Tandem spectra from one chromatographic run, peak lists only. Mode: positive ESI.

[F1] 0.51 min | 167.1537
84.959/100.0
102.970/26.0
120.980/15.4
143.996/7.7
167.154/47.8

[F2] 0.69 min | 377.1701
80.948/75.4
82.945/12.2
90.976/3.9
124.897/3.8
126.895/2.5
182.901/3.8
240.861/3.8
246.155/2.4
250.888/12.5
282.707/2.4
288.122/4.7
308.848/4.1
333.150/3.2
359.118/2.9
377.170/100.0

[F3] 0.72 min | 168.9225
81.070/3.2
86.955/9.9
86.964/5.1
90.947/4.4
109.064/5.1
113.963/18.0
118.034/4.5
119.950/3.6
127.979/4.2
128.019/16.0
131.973/8.3
145.988/5.3
146.029/9.4
154.907/100.0
163.976/3.6
168.922/36.2

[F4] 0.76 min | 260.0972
118.880/4.4
119.084/3.6
145.076/4.4
182.902/41.6
195.888/4.8
218.820/100.0
236.948/5.4

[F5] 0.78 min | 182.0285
80.945/3.5
116.966/17.8
130.981/13.2
144.997/8.0
153.907/9.3
156.997/6.3
159.013/100.0
168.894/10.9

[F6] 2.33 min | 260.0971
217.962/100.0

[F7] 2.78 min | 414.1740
213.090/33.0
243.101/21.5
259.096/32.6
271.095/23.3
273.073/22.6
287.090/38.5
287.126/27.2
289.105/24.1
297.110/22.4
305.099/31.7
315.121/43.9
319.115/23.1
333.101/46.5
333.129/52.2
343.117/21.6
351.106/45.8
361.086/45.5
361.129/63.1
379.096/100.0
379.143/87.2
397.108/54.6
414.174/26.7

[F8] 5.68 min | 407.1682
99.044/18.0
107.085/18.1
109.064/19.3
119.085/18.7
123.080/18.7
135.080/17.7
161.096/19.7
173.095/18.5
189.090/20.7
213.090/17.6
241.121/17.1
257.116/20.5
283.131/17.6
297.147/21.7
301.141/21.2
325.177/18.7
343.152/24.7
371.148/18.3
371.184/21.9
389.156/45.8
389.202/27.8
407.166/100.0

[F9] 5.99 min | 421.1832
83.049/23.3
107.085/19.3
109.064/25.8
111.080/18.7
121.064/21.7
135.080/32.7
137.095/22.5
151.075/19.2
189.090/21.9
215.106/22.3
229.121/19.6
239.142/19.0
255.137/23.7
269.153/19.6
283.132/24.8
339.158/21.9
343.153/21.3
357.168/26.1
375.178/22.4
385.162/26.5
403.173/51.5
421.187/100.0

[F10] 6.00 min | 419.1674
83.049/11.8
95.085/12.2
109.064/14.4
119.085/14.7
135.080/11.8
147.080/12.8
149.096/15.8
161.095/14.9
173.095/15.7
215.106/12.9
225.127/15.1
229.121/10.9
267.136/11.2
281.152/13.0
295.167/11.2
313.142/13.3
355.152/13.1
355.190/11.7
383.183/14.1
401.151/21.6
401.202/20.9
419.165/100.0

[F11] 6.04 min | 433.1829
95.085/21.4
107.085/20.6
109.064/16.2
111.080/15.1
123.080/21.8
133.100/18.8
135.079/23.8
137.095/25.9
149.096/15.8
161.096/22.5
163.075/22.6
165.090/14.6
173.095/16.7
177.090/16.2
179.106/16.8
191.142/19.3
309.147/17.2
369.167/15.5
373.163/14.6
397.162/14.5
415.168/22.9
433.187/100.0

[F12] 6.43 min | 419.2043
93.070/27.2
107.085/32.2
109.064/36.9
119.085/31.9
123.080/32.1
133.101/29.3
135.080/36.1
147.080/26.4
149.096/27.1
159.116/27.9
161.095/30.3
163.075/28.2
173.095/30.6
175.111/30.0
225.090/27.1
295.169/27.9
309.148/29.0
355.189/33.6
383.183/29.7
401.153/54.2
401.196/41.5
419.207/100.0

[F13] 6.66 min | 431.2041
83.049/59.1
105.070/68.6
107.085/88.4
109.064/73.6
109.101/67.5
119.085/68.4
123.080/69.9
133.101/61.0
135.080/79.2
157.100/69.3
159.080/70.6
161.095/39.9
171.117/54.0
185.096/38.7
187.111/73.5
191.105/64.6
225.127/59.0
227.105/62.9
385.199/66.1
413.151/44.7
413.194/100.0
413.235/62.9

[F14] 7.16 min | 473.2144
93.069/45.1
107.085/48.0
109.065/100.0
119.085/39.4
121.101/47.9
123.080/52.0
131.085/45.9
135.080/54.3
145.100/45.8
159.081/41.4
161.095/42.9
163.039/46.2
173.095/41.1
175.074/40.1
175.111/49.6
187.111/95.4
189.090/50.5
203.105/39.8
223.111/42.8
349.178/47.6
427.208/39.9
455.199/58.6

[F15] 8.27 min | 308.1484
116.052/44.6
172.115/30.5
204.086/1.8
308.149/100.0

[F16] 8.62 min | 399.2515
81.070/4.7
95.085/10.8
107.085/4.2
109.064/3.5
119.085/11.4
123.080/11.4
133.101/4.5
135.079/4.2
145.101/9.3
147.080/39.2
148.088/9.5
157.101/4.6
161.096/11.1
169.086/3.0
171.117/4.9
173.095/14.0
187.111/3.2
229.158/3.3
231.173/8.2
381.204/4.0
381.244/4.3
399.255/100.0

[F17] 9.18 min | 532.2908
107.085/1.6
109.101/1.3
121.102/1.2
123.116/1.2
145.101/1.8
161.095/1.1
172.075/5.6
173.132/1.4
198.127/4.9
213.125/1.3
231.136/1.5
245.117/1.4
250.158/1.2
277.168/1.5
365.163/33.0
366.171/29.2
392.173/10.8
448.236/36.6
476.231/24.8
480.668/1.1
532.293/100.0

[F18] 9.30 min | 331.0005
98.984/100.0
174.991/6.5
176.988/12.2
191.069/6.5

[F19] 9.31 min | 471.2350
81.070/48.6
95.085/89.3
105.069/73.5
107.085/100.0
109.101/50.8
119.085/59.6
121.100/78.8
122.879/50.0
147.081/48.3
147.116/80.2
159.117/57.1
163.111/52.2
175.110/61.6
201.089/51.1
205.122/86.1
215.106/50.9
227.127/68.9
257.118/53.6
262.279/49.6
313.296/49.0
435.248/48.4
453.261/90.7

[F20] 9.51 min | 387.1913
83.049/13.9
101.059/5.7
175.015/67.9
227.046/4.5
231.077/9.2
275.066/17.6
331.129/100.0
387.190/12.0

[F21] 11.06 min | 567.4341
161.095/29.3
203.106/20.7
235.132/3.7
249.184/37.5
283.280/3.2
284.284/3.3
291.194/100.0
307.189/6.6
311.312/4.3

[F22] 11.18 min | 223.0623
112.966/34.4
140.961/21.1
158.972/44.8
166.003/8.1
223.062/100.0

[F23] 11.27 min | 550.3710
273.147/19.9
287.126/26.7
301.178/12.4
315.195/3.4
329.209/100.0
343.189/16.5

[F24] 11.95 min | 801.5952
175.147/7.1
219.174/14.2
226.179/8.4
228.194/14.0
233.153/12.5
279.194/9.8
283.132/8.3
287.199/6.8
302.222/15.5
311.126/10.4
315.158/20.1
339.195/14.9
343.153/7.1
367.189/19.4
371.221/22.1
395.258/15.1
399.215/17.6
423.251/30.5
425.266/45.8
427.283/9.1
455.277/100.0
500.335/7.3

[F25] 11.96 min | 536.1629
91.057/15.1
149.044/14.9
167.055/31.8
221.083/3.0
223.063/4.0
225.042/5.3
239.094/8.1
281.049/11.3
283.029/8.2
299.060/100.0
344.975/15.3
359.027/9.0
415.035/10.9
503.105/3.5

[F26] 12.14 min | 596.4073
81.069/3.0
105.069/100.0
126.073/3.6
154.097/3.2
162.068/4.7
213.089/4.0
225.090/5.8
239.106/13.9
240.114/6.0
282.277/5.5
300.738/3.8
303.135/36.2
318.159/91.1
391.204/22.8
406.227/22.3

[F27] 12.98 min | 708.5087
227.200/17.3
327.075/13.0
383.140/30.2
439.201/56.2
495.264/100.0
551.327/50.8
607.389/53.5
663.451/46.1

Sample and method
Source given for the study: environmental samples
MS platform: Q Exactive
This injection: extract: solid phase extraction (PPL), methanol; setting: Amazon rain-forest soil; method: C18 reverse phase, positive mode, Q Exactive; material: soil dissolved organic matter
Dataset: Soil DOM
Keywords: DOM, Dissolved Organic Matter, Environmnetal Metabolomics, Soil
